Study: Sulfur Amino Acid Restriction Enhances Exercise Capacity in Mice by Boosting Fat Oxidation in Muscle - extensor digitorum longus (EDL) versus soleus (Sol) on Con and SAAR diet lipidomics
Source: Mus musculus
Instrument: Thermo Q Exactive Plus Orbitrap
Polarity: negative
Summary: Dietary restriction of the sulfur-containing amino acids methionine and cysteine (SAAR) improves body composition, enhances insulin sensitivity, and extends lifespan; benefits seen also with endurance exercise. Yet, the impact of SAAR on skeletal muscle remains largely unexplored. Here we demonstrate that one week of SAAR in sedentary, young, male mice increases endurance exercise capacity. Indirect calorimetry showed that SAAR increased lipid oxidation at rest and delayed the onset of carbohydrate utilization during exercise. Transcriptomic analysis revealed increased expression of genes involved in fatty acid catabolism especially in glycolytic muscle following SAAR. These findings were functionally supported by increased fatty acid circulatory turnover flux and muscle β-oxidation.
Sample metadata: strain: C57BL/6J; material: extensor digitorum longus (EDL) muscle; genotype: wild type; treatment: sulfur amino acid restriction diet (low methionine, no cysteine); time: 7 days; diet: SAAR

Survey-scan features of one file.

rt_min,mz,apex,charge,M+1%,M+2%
7.29,705.408,1.8e5,-,-,-
7.29,431.338,1.3e5,-,-,-
7.32,277.145,7.9e5,1,16,-
7.32,469.317,4.2e5,-,-,-
7.32,329.270,3.6e5,-,-,-
7.32,419.243,2.4e5,-,-,-
7.32,661.383,2.1e5,-,-,-
7.32,323.169,1.5e5,-,-,-
7.32,219.139,1.4e5,-,-,-
7.32,495.216,1.3e5,-,-,-
7.32,221.118,1.2e5,-,-,-
7.34,357.265,7.4e5,1,23,-
7.34,403.153,5.9e5,1,18,32
7.34,529.305,5.2e5,1,27,-
7.34,343.192,4.6e5,-,-,-
7.34,381.106,3.6e5,-,-,-
7.34,324.227,3.2e5,-,-,-
7.34,701.332,2.6e5,-,-,-
7.34,525.344,2.1e5,-,-,-
7.34,474.343,1.3e5,-,-,-
7.36,345.207,1.1e6,1,22,-
7.36,379.109,6.3e5,-,-,-
7.36,427.307,5.5e5,1,34,-
7.36,305.176,3.8e5,-,-,-
7.36,361.215,2.0e5,-,-,-
7.36,479.301,1.2e5,-,-,-
7.36,615.375,1.1e5,-,-,-
7.39,413.291,1.0e6,1,23,-
7.39,307.192,5.5e5,1,23,-
7.39,327.161,2.8e5,-,-,-
7.39,527.359,2.5e5,-,-,-
7.39,489.250,2.5e5,-,-,-
7.39,245.095,2.4e5,-,-,-
7.39,407.244,1.8e5,-,-,-
7.39,494.030,1.6e5,-,-,-
7.39,391.286,1.5e5,-,-,-
7.39,498.081,1.5e5,-,-,-
7.39,515.360,1.4e5,-,-,-
7.39,413.196,1.4e5,-,-,-
7.39,486.283,1.4e5,-,-,-
7.41,343.213,6.4e5,1,18,-
7.41,235.134,5.1e5,-,-,-
7.41,234.127,3.2e5,-,-,-
7.41,275.169,3.0e5,-,-,-
7.41,513.344,2.9e5,-,-,-
7.41,277.218,2.3e5,-,-,-
7.41,415.307,2.0e5,-,-,-
7.41,407.281,1.7e5,-,-,-
7.41,463.255,1.7e5,-,-,-
7.41,492.034,1.6e5,-,-,-
7.41,487.328,1.3e5,-,-,-
7.41,601.359,1.3e5,-,-,-
7.41,343.285,1.1e5,-,-,-
7.41,205.160,1.0e5,-,-,-
7.41,559.349,1.0e5,-,-,-
7.43,251.129,6.0e5,-,-,-
7.43,245.155,1.3e5,-,-,-
7.46,409.296,6.3e5,1,27,-
7.46,429.334,6.2e5,1,31,-
7.46,456.332,3.6e5,-,-,-
7.46,453.323,3.2e5,-,-,-
7.46,401.231,2.0e5,-,-,-
7.46,287.202,1.7e5,-,-,-
7.46,369.127,1.5e5,-,-,-
7.46,433.237,1.5e5,-,-,-
7.46,347.200,1.3e5,-,-,-
7.46,254.148,1.3e5,-,-,-
7.46,449.255,1.2e5,-,-,-
7.46,426.295,1.2e5,-,-,-
7.46,529.375,1.1e5,-,-,-
7.46,217.123,1.1e5,-,-,-
7.48,232.111,9.4e5,-,-,-
7.48,459.231,4.8e5,1,27,-
7.48,343.155,4.3e5,-,-,-
7.48,341.213,3.3e5,-,-,-
7.48,337.166,1.9e5,-,-,-
7.48,223.171,1.5e5,-,-,-
7.48,583.386,1.4e5,-,-,-
7.48,526.315,1.4e5,-,-,-
7.48,415.234,1.3e5,-,-,-
7.48,350.242,1.3e5,-,-,-
7.50,329.176,9.9e5,1,22,-
7.50,233.119,6.2e5,-,-,-
7.50,483.333,5.7e5,-,-,-
7.50,273.150,4.6e5,-,-,-
7.50,761.393,2.7e5,1,57,-
7.50,283.171,2.3e5,-,-,-
7.50,393.172,2.1e5,-,-,-
7.50,465.322,2.0e5,-,-,-
7.50,509.348,1.9e5,-,-,-
7.50,205.123,1.5e5,-,-,-
7.50,569.370,1.4e5,-,-,-
7.50,465.286,1.3e5,-,-,-
7.53,423.312,3.2e5,-,-,-
7.53,232.098,2.9e5,-,-,-
7.53,451.270,2.1e5,-,-,-
7.53,313.175,1.2e5,-,-,-
7.53,585.401,1.1e5,-,-,-
7.53,391.250,1.1e5,-,-,-
7.55,343.228,1.0e6,1,27,-
